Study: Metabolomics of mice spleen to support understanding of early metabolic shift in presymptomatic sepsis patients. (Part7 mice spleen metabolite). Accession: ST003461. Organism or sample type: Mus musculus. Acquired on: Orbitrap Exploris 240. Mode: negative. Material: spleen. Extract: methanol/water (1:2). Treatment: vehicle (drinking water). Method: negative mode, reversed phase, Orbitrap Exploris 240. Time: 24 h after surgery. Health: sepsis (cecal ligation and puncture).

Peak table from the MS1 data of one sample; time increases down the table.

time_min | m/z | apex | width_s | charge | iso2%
7.46 | 299.027 | 1.9e5 | 5 | 1 | -
7.48 | 152.035 | 5.3e4 | 2 | - | -
7.48 | 102.933 | 5.2e4 | 5 | - | -
7.50 | 165.979 | 1.8e5 | 3 | - | -
7.51 | 201.113 | 3.6e5 | 3 | 1 | -
7.52 | 168.103 | 6.8e4 | 3 | - | -
7.53 | 231.103 | 2.0e5 | 3 | - | -
7.54 | 185.118 | 8.0e4 | 3 | - | -
7.54 | 269.085 | 5.9e4 | 3 | - | -
7.55 | 228.161 | 2.2e5 | 3 | - | -
7.55 | 188.951 | 1.0e5 | 3 | - | -
7.55 | 190.949 | 7.9e4 | 3 | - | -
7.55 | 144.962 | 7.0e4 | 3 | - | -
7.55 | 294.065 | 6.9e4 | 3 | - | -
7.58 | 417.213 | 6.0e4 | 5 | - | -
7.59 | 250.976 | 2.3e5 | 3 | - | -
7.59 | 134.987 | 1.5e5 | 3 | - | -
7.59 | 152.035 | 9.2e4 | 3 | - | -
7.60 | 345.155 | 9.0e4 | 3 | - | -
7.63 | 309.101 | 3.1e5 | 3 | 1 | -
7.63 | 133.907 | 5.6e4 | 7 | - | -
7.64 | 221.082 | 6.5e4 | 3 | - | -
7.65 | 682.402 | 3.8e5 | 3 | 1 | -
7.65 | 631.404 | 2.1e5 | 3 | 1 | -
7.65 | 614.414 | 2.0e5 | 3 | - | -
7.65 | 604.385 | 1.7e5 | 3 | 1 | 37
7.65 | 568.409 | 1.4e5 | 3 | - | -
7.65 | 627.391 | 1.2e5 | 3 | - | -
7.66 | 133.906 | 7.6e4 | 4 | - | -
7.66 | 403.953 | 5.7e4 | 13 | - | -
7.67 | 299.198 | 2.8e5 | 3 | - | -
7.67 | 431.229 | 1.5e5 | 3 | 1 | -
7.69 | 215.129 | 3.1e5 | 3 | - | -
7.69 | 413.191 | 5.7e4 | 3 | - | -
7.70 | 329.085 | 9.5e4 | 3 | - | -
7.72 | 476.776 | 1.6e5 | 103 | - | -
7.72 | 102.934 | 7.0e4 | 22 | - | -
7.72 | 423.075 | 6.5e4 | 3 | - | -
7.73 | 297.047 | 3.8e5 | 3 | - | -
7.73 | 387.099 | 2.0e5 | 3 | - | -
7.73 | 199.134 | 1.1e5 | 3 | - | -
7.73 | 377.070 | 7.8e4 | 3 | - | -
7.73 | 433.104 | 7.4e4 | 3 | - | -
7.73 | 173.118 | 7.1e4 | 4 | - | -
7.74 | 403.946 | 1.9e5 | 3 | - | -
7.74 | 281.027 | 1.6e5 | 3 | - | -
7.74 | 405.942 | 8.9e4 | 4 | - | -
7.74 | 298.047 | 7.4e4 | 4 | - | -
7.74 | 133.906 | 6.8e4 | 3 | - | -
7.76 | 416.207 | 9.5e4 | 3 | - | -
7.76 | 426.968 | 9.1e4 | 3 | - | -
7.76 | 219.951 | 7.2e4 | 11 | - | -
7.76 | 348.220 | 5.8e4 | 3 | - | -
7.78 | 253.145 | 1.0e5 | 3 | - | -
7.82 | 219.951 | 7.3e4 | 7 | - | -
7.83 | 396.960 | 3.9e5 | 3 | - | -
7.83 | 381.987 | 2.6e5 | 3 | - | -
7.83 | 363.925 | 9.3e4 | 3 | - | -
7.83 | 371.958 | 9.2e4 | 3 | - | -
7.83 | 370.003 | 9.1e4 | 3 | - | -
7.83 | 223.902 | 8.9e4 | 14 | - | -
7.83 | 365.922 | 8.5e4 | 3 | - | -
7.83 | 447.981 | 7.2e4 | 3 | - | -
7.83 | 427.989 | 6.8e4 | 3 | - | -
7.83 | 598.854 | 5.7e4 | 77 | - | -
7.84 | 476.830 | 5.6e4 | 77 | - | -
7.86 | 229.144 | 1.1e5 | 3 | - | -
7.87 | 189.858 | 6.0e4 | 16 | - | -
7.92 | 488.238 | 3.5e5 | 3 | 1 | -
7.92 | 420.251 | 1.2e5 | 3 | - | -
7.92 | 437.240 | 7.4e4 | 3 | - | -
7.93 | 530.866 | 6.1e4 | 82 | - | -
7.93 | 194.924 | 6.0e4 | 78 | - | -
7.94 | 462.878 | 1.1e5 | 18 | - | -
7.95 | 223.901 | 8.4e4 | 14 | - | -
7.96 | 686.752 | 8.9e4 | 76 | - | -
7.96 | 219.951 | 8.3e4 | 9 | - | -
7.97 | 438.099 | 2.1e5 | 3 | - | -
7.97 | 428.070 | 1.9e5 | 3 | - | -
7.97 | 418.041 | 1.1e5 | 3 | - | -
7.97 | 239.067 | 9.4e4 | 5 | - | -
7.97 | 407.169 | 8.1e4 | 3 | - | -
7.97 | 223.134 | 7.9e4 | 3 | - | -
7.97 | 430.066 | 7.5e4 | 3 | - | -
7.97 | 420.038 | 7.1e4 | 3 | - | -
7.97 | 375.843 | 5.7e4 | 72 | - | -
7.98 | 554.720 | 6.9e4 | 106 | - | -
7.98 | 180.067 | 6.8e4 | 3 | - | -
7.99 | 435.206 | 8.7e4 | 3 | - | -
8.01 | 239.129 | 2.4e5 | 3 | - | -
8.02 | 331.249 | 2.7e5 | 3 | - | -
8.02 | 473.996 | 9.1e4 | 7 | - | -
8.02 | 195.139 | 8.7e4 | 3 | - | -
8.02 | 470.838 | 7.5e4 | 78 | - | -
8.05 | 194.082 | 8.1e4 | 3 | - | -
8.06 | 243.160 | 1.5e5 | 3 | - | -
8.08 | 502.224 | 6.2e4 | 9 | - | -
8.08 | 446.161 | 5.9e4 | 25 | - | -
8.08 | 265.148 | 5.3e4 | 14 | - | -
8.09 | 682.150 | 1.5e5 | 3 | 1 | -
8.09 | 646.189 | 1.3e5 | 3 | 1 | -
8.09 | 435.206 | 1.2e5 | 3 | - | -
8.09 | 658.173 | 1.2e5 | 3 | - | -
8.09 | 492.195 | 7.9e4 | 9 | - | -
8.09 | 73.353 | 7.8e4 | 3 | - | -
8.09 | 760.092 | 7.0e4 | 3 | - | -
8.09 | 326.188 | 6.2e4 | 35 | - | -
8.09 | 746.114 | 5.5e4 | 3 | - | -
8.10 | 219.950 | 8.7e4 | 7 | - | -
8.10 | 601.323 | 8.7e4 | 3 | - | -
8.11 | 390.044 | 3.4e5 | 3 | - | -
8.11 | 380.015 | 2.8e5 | 3 | - | -
8.11 | 334.010 | 1.7e5 | 3 | - | -
8.11 | 227.165 | 1.4e5 | 3 | - | -
8.11 | 344.038 | 1.2e5 | 3 | - | -
8.11 | 362.049 | 1.1e5 | 3 | - | -
8.11 | 688.753 | 6.6e4 | 64 | - | -
8.11 | 336.007 | 6.0e4 | 3 | - | -
8.11 | 376.064 | 5.3e4 | 3 | - | -
8.12 | 346.054 | 1.3e5 | 3 | - | -
8.12 | 197.890 | 1.2e5 | 66 | - | -
8.12 | 336.026 | 9.7e4 | 4 | - | -
8.12 | 102.934 | 9.4e4 | 33 | - | -
8.12 | 316.875 | 7.2e4 | 107 | - | -
8.12 | 151.884 | 6.4e4 | 62 | - | -
8.12 | 394.085 | 6.3e4 | 3 | - | -
8.12 | 411.881 | 6.1e4 | 78 | - | -
8.13 | 411.305 | 1.2e5 | 3 | - | -
8.13 | 384.935 | 5.3e4 | 76 | - | -
8.14 | 446.906 | 5.9e4 | 60 | - | -
8.17 | 456.861 | 1.4e5 | 70 | - | -
8.18 | 622.761 | 5.6e4 | 49 | - | -
8.19 | 303.913 | 1.5e5 | 61 | - | -
8.19 | 219.951 | 8.1e4 | 12 | - | -
8.20 | 223.899 | 7.2e4 | 5 | - | -
8.22 | 622.707 | 6.0e4 | 27 | - | -
8.23 | 194.082 | 3.1e5 | 3 | - | -
8.23 | 656.715 | 7.1e4 | 61 | - | -
8.24 | 792.690 | 9.7e4 | 71 | - | -
8.25 | 230.843 | 1.1e5 | 40 | - | -
8.25 | 223.901 | 9.7e4 | 29 | - | -
8.25 | 191.860 | 6.0e4 | 28 | - | -
8.26 | 316.948 | 1.1e5 | 80 | - | -
8.26 | 443.831 | 1.1e5 | 88 | - | -
8.26 | 396.891 | 9.2e4 | 77 | - | -
8.28 | 470.979 | 1.7e5 | 3 | 1 | -
8.28 | 456.006 | 1.3e5 | 3 | - | -
8.28 | 525.989 | 1.1e5 | 3 | - | -
8.28 | 271.929 | 7.6e4 | 74 | - | -
8.28 | 406.847 | 7.2e4 | 31 | - | -
8.29 | 214.867 | 1.3e5 | 42 | - | -
8.29 | 439.889 | 5.7e4 | 74 | - | -
8.30 | 394.890 | 4.4e5 | 89 | - | -
8.30 | 384.861 | 7.8e4 | 80 | - | -
8.30 | 473.836 | 6.6e4 | 76 | - | -
8.30 | 294.954 | 5.3e4 | 40 | - | -
8.31 | 440.886 | 7.3e4 | 64 | - | -
8.32 | 180.906 | 8.8e4 | 42 | - | -
8.32 | 209.923 | 6.1e4 | 53 | - | -
8.33 | 143.935 | 1.5e5 | 68 | - | -
8.33 | 204.018 | 5.3e4 | 18 | - | -
8.34 | 353.849 | 6.2e4 | 14 | - | -
8.35 | 192.993 | 3.9e5 | 65 | - | -
8.35 | 219.951 | 9.6e4 | 22 | - | -
8.36 | 248.887 | 1.1e5 | 80 | - | -
8.36 | 165.933 | 5.4e4 | 36 | - | -
8.38 | 174.908 | 7.1e4 | 51 | - | -
8.41 | 343.260 | 2.9e5 | 3 | - | -
8.43 | 328.213 | 1.8e5 | 3 | - | -
8.44 | 289.934 | 2.3e5 | 59 | - | -
8.44 | 159.897 | 1.6e5 | 51 | - | -
8.44 | 242.887 | 9.6e4 | 49 | - | -
8.44 | 183.856 | 7.5e4 | 5 | - | -
8.44 | 358.841 | 5.4e4 | 31 | - | -
8.47 | 239.067 | 3.8e5 | 4 | - | -
8.47 | 242.944 | 1.8e5 | 74 | - | -
8.47 | 299.234 | 9.6e4 | 3 | - | -
8.47 | 209.834 | 9.6e4 | 47 | - | -
8.47 | 371.901 | 8.7e4 | 75 | - | -
8.47 | 471.837 | 7.1e4 | 65 | - | -
8.47 | 589.762 | 6.0e4 | 34 | - | -
8.47 | 511.828 | 5.8e4 | 70 | - | -
8.49 | 618.764 | 1.9e5 | 80 | - | -
8.49 | 608.810 | 1.2e5 | 80 | - | -
8.49 | 387.287 | 8.4e4 | 3 | - | -
8.49 | 207.976 | 6.5e4 | 55 | - | -
8.49 | 146.931 | 6.2e4 | 71 | - | -
8.49 | 316.801 | 5.5e4 | 69 | - | -
8.51 | 205.840 | 2.9e5 | 49 | - | -
8.51 | 169.925 | 2.3e5 | 65 | - | -
8.51 | 158.908 | 2.1e5 | 57 | - | -
8.51 | 252.916 | 1.8e5 | 59 | - | -
8.51 | 176.909 | 8.6e4 | 42 | - | -
8.51 | 205.014 | 7.0e4 | 47 | - | -
8.51 | 453.787 | 6.6e4 | 80 | - | -
8.51 | 339.807 | 5.8e4 | 6 | - | -
8.52 | 148.879 | 4.3e5 | 52 | - | -
8.52 | 213.915 | 4.0e5 | 67 | - | -
8.52 | 333.136 | 2.0e5 | 3 | - | -
8.52 | 219.863 | 1.7e5 | 59 | - | -
